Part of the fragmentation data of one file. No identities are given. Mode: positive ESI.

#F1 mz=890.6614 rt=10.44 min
m/z	I
99.0821	100
100.0867	8
101.0963	9
115.0769	16
117.0911	11
157.1239	34
158.1278	5
215.1671	5
888.6625	69
890.6658	11

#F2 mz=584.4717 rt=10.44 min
m/z	I
133.0888	8
177.1147	11
567.4409	11
567.4447	10
567.4522	59
568.4503	19
568.4578	17
584.4725	100
584.4763	80
584.4801	13

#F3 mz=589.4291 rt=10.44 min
m/z	I
155.0725	6
345.1703	6
437.2525	6
437.2558	7
455.2682	12
497.2804	10
511.3331	6
589.4265	37
589.4304	27
589.4342	100

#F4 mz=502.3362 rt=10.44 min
m/z	I
119.0883	24
147.0823	68
175.0764	74
175.0806	60
277.1456	28
323.2237	25
351.2182	67
383.2437	43
411.2425	100
453.2878	34

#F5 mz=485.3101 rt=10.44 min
m/z	I
147.0823	100
175.0764	61
175.0785	79
277.1429	46
277.1456	91
323.2237	72
324.2330	39
351.2182	65
351.2211	92
383.2437	40

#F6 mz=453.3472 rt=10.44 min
m/z	I
99.0805	49
99.0821	85
117.0911	36
155.0686	39
157.1239	44
157.1259	100
177.1210	38
177.1232	36
233.1712	35
407.3007	40

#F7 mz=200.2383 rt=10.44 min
m/z	I
116.1423	3
116.1457	10
200.2386	100
200.2408	87

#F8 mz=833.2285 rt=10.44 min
m/z	I
99.0821	44
101.0597	49
101.0629	52
101.0963	47
101.0994	100
133.0888	96
145.1264	88
147.1015	48
278.7078	45
831.2446	46

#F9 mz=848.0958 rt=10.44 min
m/z	I
101.0613	27
101.0963	26
101.0979	100
101.1010	30
103.0761	50
133.0870	31
145.1226	33
145.1245	39
145.1264	37
203.1651	36

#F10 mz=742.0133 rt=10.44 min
m/z	I
101.0979	34
101.0994	54
103.0777	31
145.1245	41
145.1264	60
740.0381	59
740.0424	44
740.0468	49
742.0126	46
742.0170	100

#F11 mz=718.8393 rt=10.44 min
m/z	I
101.0963	50
101.0979	48
101.0994	51
133.0870	76
133.0888	37
145.1226	100
145.1245	47
145.1264	45
718.8396	58
718.8481	58

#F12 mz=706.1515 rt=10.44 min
m/z	I
101.0979	100
103.0777	30
133.0888	40
145.1226	25
145.1245	46
147.1034	24
704.1709	57
704.1751	20
704.5064	21
706.1558	21

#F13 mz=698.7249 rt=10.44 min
m/z	I
101.0597	29
101.0963	34
101.0979	53
103.0777	28
131.1091	25
133.0870	74
133.0888	41
133.0907	46
145.1245	100
147.1053	30

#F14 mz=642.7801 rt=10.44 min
m/z	I
101.0613	58
101.0979	100
101.0994	65
103.0777	59
117.0928	39
131.1091	45
133.0888	75
145.1283	50
640.9330	39
642.7746	53

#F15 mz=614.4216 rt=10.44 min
m/z	I
99.0853	52
101.0963	100
103.0777	56
117.0928	48
133.0907	64
145.1264	53
189.1530	61
191.1316	57
461.3102	83
466.8215	51

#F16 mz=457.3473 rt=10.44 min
m/z	I
102.0215	22
123.1210	39
131.0024	25
156.9377	29
203.0705	30
307.2657	27
323.2237	27
399.1930	28
457.3476	49
457.3510	100

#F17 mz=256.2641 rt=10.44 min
m/z	I
149.1324	100
256.2637	61
256.2663	58

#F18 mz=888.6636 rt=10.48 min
m/z	I
99.0805	100
101.0979	23
115.0769	37
117.0928	11
134.0916	9
157.1239	26
177.1168	9
233.1808	9
888.6531	39
888.6720	22

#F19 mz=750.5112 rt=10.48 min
m/z	I
107.0232	18
107.0264	81
107.0281	35
107.0297	50
109.0220	13
109.0236	24
159.0970	20
750.5040	21
750.5083	88
750.5170	100

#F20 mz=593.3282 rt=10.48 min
m/z	I
95.0884	37
134.0714	30
398.2652	21
483.2568	19
520.2587	18
543.3397	12
593.3271	100
593.3309	15
593.3348	18

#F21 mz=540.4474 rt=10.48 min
m/z	I
133.0870	16
177.1147	16
523.4210	81
523.4246	100
523.4318	16
524.4266	20
524.4302	19
540.4446	20
540.4483	57
540.4520	96

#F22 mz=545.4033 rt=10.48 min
m/z	I
411.2521	11
434.8700	2
485.1101	8
525.1940	8
545.4081	100

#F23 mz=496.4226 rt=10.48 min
m/z	I
99.1262	8
133.0888	18
177.1126	12
283.1761	14
348.2511	8
479.3946	100
479.4016	52
480.3951	20
480.4055	8
496.4210	27

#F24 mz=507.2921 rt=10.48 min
m/z	I
175.0806	4
413.2542	3
428.3074	2
465.2182	2
507.2925	65
507.2961	100
507.2996	25

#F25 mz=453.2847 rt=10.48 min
m/z	I
133.0870	16
151.0957	16
239.1573	25
435.3644	25
435.3677	63
435.3710	100
435.3743	31
435.3776	15
436.3740	15
436.3773	25

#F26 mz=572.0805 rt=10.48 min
m/z	I
101.0979	62
117.0945	51
133.0870	79
133.0888	39
145.1226	50
145.1245	76
147.1034	41
147.1053	100
203.1651	59
230.1526	46

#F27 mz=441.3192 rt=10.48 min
m/z	I
159.0691	64
183.0694	36
265.2560	34
361.1703	33
361.1793	42
381.3034	46
381.3065	69
391.3074	27
441.3164	43
441.3230	100

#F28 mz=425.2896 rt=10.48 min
m/z	I
189.0031	1
367.1926	3
407.3549	6
425.2876	100

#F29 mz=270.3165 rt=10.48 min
m/z	I
100.1120	1
186.2238	2
270.3140	13
270.3166	28
270.3192	100

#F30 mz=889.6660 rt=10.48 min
m/z	I
101.0979	100
113.0247	50
145.1226	80
145.1245	86
147.1053	51
247.1929	62
249.1671	80
432.3001	65
652.9508	60
889.6710	61

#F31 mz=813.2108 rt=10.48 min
m/z	I
101.0597	24
101.0963	25
101.0979	40
101.0994	22
103.0761	27
103.0777	39
133.0888	30
145.1207	24
145.1245	100
147.1034	54

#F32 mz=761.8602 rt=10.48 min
m/z	I
101.0979	100
103.0777	37
133.0870	39
133.0888	72
145.1226	30
145.1245	49
147.1015	29
147.1034	38
263.1907	24
310.2062	29

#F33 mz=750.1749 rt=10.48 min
m/z	I
101.0597	53
101.0963	48
101.0979	81
101.0994	44
103.0761	77
103.0777	57
133.0870	44
133.0888	58
145.1264	100
147.1034	56

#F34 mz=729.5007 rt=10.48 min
m/z	I
101.0597	100
101.0979	98
103.0745	56
103.0761	55
103.0777	73
103.0793	56
133.0888	100
145.1264	95
147.1034	69
189.1508	59

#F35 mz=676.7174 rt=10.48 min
m/z	I
101.0613	44
101.0979	100
103.0761	41
103.0777	45
133.0852	40
133.0870	33
133.0907	34
134.0879	28
145.1245	75
252.1820	27

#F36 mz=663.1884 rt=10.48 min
m/z	I
101.0963	37
101.0979	73
103.0745	43
103.0777	48
129.0957	39
133.0870	52
133.0888	100
145.1245	78
147.1034	67
147.1053	62

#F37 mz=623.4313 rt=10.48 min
m/z	I
101.0597	48
101.0994	50
109.0781	39
133.0870	37
133.0888	92
145.1226	36
145.1245	100
145.1264	68
278.7052	36
371.7732	55

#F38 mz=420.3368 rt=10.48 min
m/z	I
109.1062	15
151.0996	50
163.1549	37
170.0962	30
171.1386	92
171.1427	100
196.9893	5
197.0381	5
197.1579	48
401.1782	24

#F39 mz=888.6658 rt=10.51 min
m/z	I
99.0821	32
101.0963	50
102.0662	28
157.1278	29
426.3181	34
586.3919	28
888.6578	32
888.6625	43
888.6672	89
888.6720	100

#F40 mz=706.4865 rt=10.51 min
m/z	I
99.1167	11
107.0264	48
107.0281	21
109.0236	8
133.0888	9
151.0529	18
706.4834	15
706.4876	98
706.4918	100
706.4960	32

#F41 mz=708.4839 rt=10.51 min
m/z	I
99.1183	4
107.0281	31
109.0220	5
109.0253	6
113.1357	4
117.0928	10
151.0568	12
706.4792	19
706.4876	100
708.4883	73

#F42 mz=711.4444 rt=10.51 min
m/z	I
109.0253	16
110.0292	10
153.0522	21
183.1336	11
415.2354	16
709.4898	30
709.4982	22
709.5066	17
711.4442	100
711.4526	61

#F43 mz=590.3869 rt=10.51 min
m/z	I
127.0391	19
185.0998	21
247.1010	19
397.2252	27
407.2433	19
455.2682	31
471.2981	27
499.2911	100
500.2909	21
511.3188	19

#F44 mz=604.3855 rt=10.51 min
m/z	I
101.0979	62
133.0870	48
133.0888	43
177.1274	93
177.1295	100
177.1316	48
207.1033	65
263.1651	53
604.3831	41
604.3870	49

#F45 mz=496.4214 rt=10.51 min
m/z	I
133.0870	18
133.0888	16
177.1147	19
283.1788	19
479.3946	71
479.3981	45
479.4016	100
480.4020	30
496.4174	19
496.4245	20

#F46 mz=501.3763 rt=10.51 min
m/z	I
147.0804	12
175.0785	12
323.2237	14
383.2468	17
411.2393	36
411.2425	33
411.2457	11
425.2909	12
501.3766	81
501.3801	100

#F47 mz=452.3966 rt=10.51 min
m/z	I
133.0888	10
177.1147	11
239.1499	13
239.1524	12
435.3677	43
435.3710	100
435.3743	28
436.3674	11
436.3740	18
436.3773	9

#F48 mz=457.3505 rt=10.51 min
m/z	I
282.2568	1
291.1399	1
307.2630	2
377.1736	2
381.3003	2
457.3476	22
457.3510	71
457.3544	100

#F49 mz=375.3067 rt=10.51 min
m/z	I
95.0869	13
142.0794	13
181.1012	12
195.1174	13
232.2166	14
250.1759	14
339.2915	13
375.3038	31
375.3069	100
375.3099	78

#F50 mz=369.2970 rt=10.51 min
m/z	I
105.0331	1
117.0706	2
369.2971	51
369.3001	100

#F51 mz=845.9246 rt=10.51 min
m/z	I
101.0963	36
101.0979	60
101.0994	56
103.0761	71
129.0921	36
133.0870	73
133.0888	35
133.0907	53
133.0925	32
145.1245	100

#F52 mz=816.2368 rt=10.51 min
m/z	I
101.0963	100
101.0979	81
103.0761	54
103.0777	40
133.0870	37
133.0888	61
145.1207	41
145.1245	42
145.1264	57
816.2413	29

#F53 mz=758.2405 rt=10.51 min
m/z	I
101.0979	33
101.0994	100
103.0777	61
133.0870	67
145.1226	45
145.1245	37
429.9672	34
756.1685	36
756.1772	36
756.5032	45

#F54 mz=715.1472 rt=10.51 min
m/z	I
101.0597	29
101.0979	61
103.0761	38
103.0777	28
129.0939	35
133.0870	31
133.0888	100
145.1245	39
145.1264	64
336.7522	31

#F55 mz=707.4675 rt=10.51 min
m/z	I
101.0979	46
133.0870	26
145.1226	24
145.1245	27
705.4799	100
705.4883	38
705.4924	31
705.8115	30
705.8199	67
705.8283	36

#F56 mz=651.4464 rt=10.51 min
m/z	I
101.0963	62
102.0710	41
103.0777	100
133.0870	47
145.1226	41
145.1245	59
461.8432	43
466.9752	48
548.0241	42
645.8994	40

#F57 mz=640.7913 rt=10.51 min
m/z	I
101.0963	88
101.0979	54
103.0761	100
103.0777	75
133.0888	66
145.1226	49
145.1245	60
145.1264	53
285.7188	45
636.4321	54

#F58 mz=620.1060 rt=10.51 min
m/z	I
101.0979	100
103.0761	35
103.0777	38
117.0928	36
145.1245	60
175.1329	41
278.6893	33
294.7398	30
433.3094	34
485.3469	29

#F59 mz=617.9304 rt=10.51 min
m/z	I
101.0979	63
101.0994	35
103.0777	29
134.0898	27
145.1226	29
145.1245	100
147.1073	47
205.1476	34
232.1829	30
322.7352	29

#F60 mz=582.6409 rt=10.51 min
m/z	I
101.0963	100
103.0761	47
145.1283	24
147.1015	24
229.1421	24
273.1926	30
336.2217	20
378.2608	28
390.7637	21
472.3210	22

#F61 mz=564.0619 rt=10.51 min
m/z	I
101.0979	100
103.0793	58
133.0870	52
189.1508	44
191.1316	38
222.1538	71
281.1879	38
291.8576	59
433.9543	40
564.0581	41

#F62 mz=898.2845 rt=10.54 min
m/z	I
103.0745	41
129.0939	43
133.0870	38
133.0888	49
133.0907	50
145.1245	100
145.1264	40
352.2495	53
388.7764	41
895.9321	35

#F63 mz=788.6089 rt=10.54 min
m/z	I
115.1142	78
115.1159	44
117.0928	54
133.0870	49
133.0888	59
145.1264	43
174.1597	70
788.6093	100
788.6138	51
788.6182	48

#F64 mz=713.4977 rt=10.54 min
m/z	I
99.0805	48
101.0963	100
103.0777	49
103.0793	54
133.0870	63
133.0888	76
145.1226	80
145.1245	52
147.1034	51
426.3050	70

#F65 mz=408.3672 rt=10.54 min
m/z	I
133.0870	13
195.1240	17
195.1262	12
195.1284	10
391.3387	18
391.3418	54
391.3449	100
391.3481	30
392.3459	40
392.3491	16

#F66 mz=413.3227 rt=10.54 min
m/z	I
95.0838	4
105.0720	3
413.3249	79
413.3281	100

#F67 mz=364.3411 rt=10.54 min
m/z	I
133.0870	45
134.0678	26
135.1036	28
151.0957	22
151.0976	82
151.0996	100
347.3139	31
347.3169	41
347.3198	32
348.3219	20

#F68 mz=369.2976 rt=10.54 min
m/z	I
369.2971	16
369.3001	80
369.3032	100
369.3396	3

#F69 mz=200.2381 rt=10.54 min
m/z	I
116.1440	4
116.1457	8
116.1474	4
196.7919	8
200.2386	83
200.2408	100

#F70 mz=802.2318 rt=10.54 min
m/z	I
101.0979	100
103.0793	65
116.0878	48
133.0888	68
203.1674	96
314.7343	65
322.2499	50
387.7955	49
416.8019	60
686.4907	52

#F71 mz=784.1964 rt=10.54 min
m/z	I
101.0979	100
103.0777	69
129.0939	40
133.0852	63
133.0888	37
133.0907	56
145.1245	60
145.1283	38
147.1034	46
782.5590	37

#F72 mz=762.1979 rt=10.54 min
m/z	I
101.0597	36
101.0979	38
103.0761	54
117.0928	56
129.0939	36
133.0870	100
133.0888	64
145.1226	72
145.1245	78
145.1264	35

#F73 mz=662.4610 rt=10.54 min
m/z	I
107.0248	5
107.0264	8
107.0281	21
107.0297	4
109.0253	3
113.1323	3
151.0549	4
662.4584	36
662.4625	100
662.4665	50

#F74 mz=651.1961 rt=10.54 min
m/z	I
101.0963	53
101.0979	83
103.0761	57
133.0852	55
133.0888	100
145.1264	81
265.1685	79
307.7285	50
324.2245	49
441.8045	43

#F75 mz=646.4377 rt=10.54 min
m/z	I
101.0979	100
101.0994	51
103.0761	81
103.0777	71
133.0852	43
133.0888	63
145.1226	89
147.1015	58
203.1674	41
356.2559	40

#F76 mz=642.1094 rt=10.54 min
m/z	I
101.0963	65
101.0979	56
103.0761	100
145.1283	42
216.1418	42
235.1565	43
349.2456	49
640.4570	39
640.4609	48
642.1057	53

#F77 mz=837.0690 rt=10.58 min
m/z	I
101.0963	64
101.0979	51
101.0994	46
103.0761	30
103.0793	35
122.0677	30
131.0711	30
145.1245	100
147.1053	63
835.1126	39

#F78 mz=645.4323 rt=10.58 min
m/z	I
100.1357	36
107.0264	100
109.0220	30
109.0236	31
109.0253	33
111.1193	38
117.0911	28
151.0549	39
161.1206	32
645.4296	30

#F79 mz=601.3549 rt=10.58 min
m/z	I
127.0409	41
141.0735	19
187.0788	20
217.1257	26
371.1671	26
380.1440	31
425.2192	34
425.2224	100
426.2202	20
454.2471	18

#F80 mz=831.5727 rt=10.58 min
m/z	I
101.0613	69
101.0963	90
115.0786	77
131.0729	69
145.1264	71
172.1116	97
344.7418	100
358.2451	80
756.1642	98
782.9968	86

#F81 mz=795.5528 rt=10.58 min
m/z	I
101.0963	79
101.0979	70
103.0761	92
103.0777	100
103.0793	55
129.0939	66
145.1245	71
147.1034	86
147.1053	57
205.1476	58

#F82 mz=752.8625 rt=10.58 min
m/z	I
101.0963	44
101.0979	65
103.0761	65
103.0777	43
103.0793	34
133.0870	38
133.0888	82
133.0907	49
145.1245	33
752.8696	100

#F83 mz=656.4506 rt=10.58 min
m/z	I
101.0963	90
101.0979	58
101.1010	59
103.0761	83
133.0870	56
133.0888	100
145.1226	51
145.1245	85
145.1264	49
650.7842	43

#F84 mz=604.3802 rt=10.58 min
m/z	I
133.0888	27
161.1226	20
163.0863	17
177.1316	65
177.1337	19
184.1229	23
263.1677	22
264.1735	22
531.2958	22
604.3870	100

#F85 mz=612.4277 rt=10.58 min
m/z	I
101.0963	67
101.0979	85
103.0777	49
133.0888	74
145.1226	74
145.1245	100
147.1053	55
271.6980	40
330.9601	41
366.9201	41

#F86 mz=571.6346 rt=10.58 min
m/z	I
101.0979	55
117.0945	77
147.1034	100
179.1162	84
244.1662	65
284.1716	64
288.1922	73
309.1995	60
358.7598	57
563.9117	56

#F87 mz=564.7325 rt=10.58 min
m/z	I
101.0629	100
101.0979	77
103.0777	74
157.1080	60
281.1852	67
301.8605	67
314.2214	57
317.2174	71
382.2699	67
396.7655	60

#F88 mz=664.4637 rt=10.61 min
m/z	I
97.0991	33
107.0264	98
133.0888	36
662.4543	76
662.4584	41
662.4625	100
662.4706	67
662.4747	77
664.4692	63
664.4732	48

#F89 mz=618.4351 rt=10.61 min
m/z	I
99.1183	3
107.0264	8
107.0281	7
109.0236	4
109.0253	2
133.0852	3
133.0888	3
151.0529	2
618.4341	15
618.4380	100

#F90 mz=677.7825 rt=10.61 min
m/z	I
101.0963	44
101.0979	71
103.0761	41
103.0777	52
145.1245	74
147.1034	45
676.1334	32
676.1375	100
676.2156	34
677.7863	46

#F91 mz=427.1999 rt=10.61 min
m/z	I
95.0869	17
133.0651	17
150.0641	18
284.1769	15
297.1893	15
327.2105	14
345.3171	15
427.1995	49
427.2028	79
427.2060	100

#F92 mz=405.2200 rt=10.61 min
m/z	I
265.0630	11
265.0656	16
265.0707	6
335.1389	19
335.1418	16
335.1447	19
335.1476	18
336.1406	6
405.2208	51
405.2239	100

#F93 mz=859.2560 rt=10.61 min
m/z	I
101.0613	43
104.0797	42
124.0785	44
133.0870	100
147.1034	55
153.1207	47
263.1882	58
286.2211	57
387.9324	64
771.8756	66

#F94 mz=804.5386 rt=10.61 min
m/z	I
101.0963	58
101.0979	100
103.0793	57
129.0921	55
131.1091	61
133.0870	92
133.0888	60
145.1245	69
145.1264	49
145.1283	59

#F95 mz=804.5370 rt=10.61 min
m/z	I
101.0979	100
101.0994	54
133.0888	62
145.1245	100
146.1275	59
187.1155	55
203.1651	75
203.1674	56
247.1905	72
802.8784	56

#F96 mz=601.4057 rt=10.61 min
m/z	I
107.0264	96
107.0281	95
107.0297	91
151.0529	64
195.0799	74
257.2487	60
301.2760	93
425.2192	100
425.2224	51
433.2206	57

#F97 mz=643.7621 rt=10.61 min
m/z	I
101.0947	27
101.0963	38
101.0994	47
117.0928	30
129.0921	26
133.0870	100
145.1264	53
642.1137	32
643.7646	36
643.7686	45

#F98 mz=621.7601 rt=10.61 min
m/z	I
101.0613	26
101.0979	100
103.0761	28
117.0928	27
133.0870	44
133.0888	44
145.1226	45
145.1245	51
145.1264	51
620.1526	25

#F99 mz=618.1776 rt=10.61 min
m/z	I
101.0613	45
101.0979	49
103.0761	37
103.0793	42
131.1073	42
145.1226	35
145.1245	100
147.1053	48
459.0728	37
616.4001	75

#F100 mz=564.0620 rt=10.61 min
m/z	I
103.0777	76
133.0870	100
147.1034	49
189.1530	48
244.1686	48
286.1917	51
301.8523	57
311.7110	52
311.8645	53
325.8826	48

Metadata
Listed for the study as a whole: Penicillium atramentosum, Vibrio cholerae O1 biovar El Tor
Mass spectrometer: timsTOF fleX
Preparation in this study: LC-TIMS-MS/MS and MALDI-TIMS-qTOF imaging on a timsTOF fleX; samples at 1 mg/mL in methanol.
Study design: Raw timsTOF fleX data were converted to open formats (mzML, imzML) with the TIMSCONVERT workflow to preserve ion mobility data. Samples include extracts from Penicillium atramentosum and Vibrio cholerae, alongside a methanol solvent control.
Method: timsTOF fleX
Dataset: TIMSCONVERT Raw Data LC-TIMS-MS/MS MALDI-TIMS-qTOF-DD MAALDI-TIMS-qTOF-IMS
MassIVE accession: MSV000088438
